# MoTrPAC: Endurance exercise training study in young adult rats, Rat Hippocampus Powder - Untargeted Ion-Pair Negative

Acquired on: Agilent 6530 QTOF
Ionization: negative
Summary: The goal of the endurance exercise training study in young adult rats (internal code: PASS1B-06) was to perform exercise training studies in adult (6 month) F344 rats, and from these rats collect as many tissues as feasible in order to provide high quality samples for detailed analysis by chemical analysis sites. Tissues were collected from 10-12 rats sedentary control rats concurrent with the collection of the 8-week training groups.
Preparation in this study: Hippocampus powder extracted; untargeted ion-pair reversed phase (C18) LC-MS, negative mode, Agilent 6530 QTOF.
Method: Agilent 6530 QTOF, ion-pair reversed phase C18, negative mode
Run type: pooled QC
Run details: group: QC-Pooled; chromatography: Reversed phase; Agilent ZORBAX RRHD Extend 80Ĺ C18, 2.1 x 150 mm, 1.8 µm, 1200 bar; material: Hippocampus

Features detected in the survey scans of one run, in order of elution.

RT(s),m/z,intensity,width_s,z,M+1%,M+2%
874,1109.639,1.4e3,10,1,83,-
874,1036.011,1.3e3,6,-,-,-
874,1191.002,1.3e3,7,-,-,-
874,1024.558,1.3e3,11,-,-,-
874,970.000,1.2e3,10,-,-,-
875,309.166,3.5e3,6,-,-,-
875,980.997,3.3e3,26,-,-,-
875,1112.615,3.2e3,12,1,84,-
875,1064.005,1.5e3,7,-,-,-
875,976.003,1.2e3,8,-,-,-
875,980.543,1.1e3,7,-,-,-
875,1017.009,1.1e3,12,-,-,-
876,905.993,5.4e3,7,-,-,-
876,1196.018,1.8e3,5,-,-,-
876,567.092,1.8e3,5,-,-,-
876,401.889,1.7e3,12,-,-,-
876,570.319,1.7e3,8,-,-,-
876,481.247,1.6e3,5,-,-,-
876,988.010,1.5e3,22,-,-,-
876,822.590,1.5e3,8,-,-,-
876,491.321,1.3e3,19,-,-,-
876,1047.016,1.2e3,10,-,-,-
876,554.286,1.2e3,14,-,-,-
877,505.343,2.5e3,10,-,-,-
877,112.984,1.4e3,9,-,-,-
877,647.329,1.3e3,15,-,-,-
877,1153.030,1.2e3,10,-,-,-
877,1010.022,1.2e3,9,-,-,-
878,645.313,4.4e3,4,-,-,-
878,990.974,3.3e3,8,-,-,-
878,327.187,2.6e3,23,-,-,-
878,1198.047,1.6e3,9,-,-,-
878,1162.030,1.6e3,11,-,-,-
878,512.305,1.3e3,11,-,-,-
878,543.363,1.2e3,11,-,-,-
878,1168.038,1.1e3,9,-,-,-
879,527.321,1.7e3,7,-,-,-
880,297.153,4.7e3,10,-,-,-
880,645.326,4.5e3,6,-,-,-
880,815.281,4.4e3,6,1,35,-
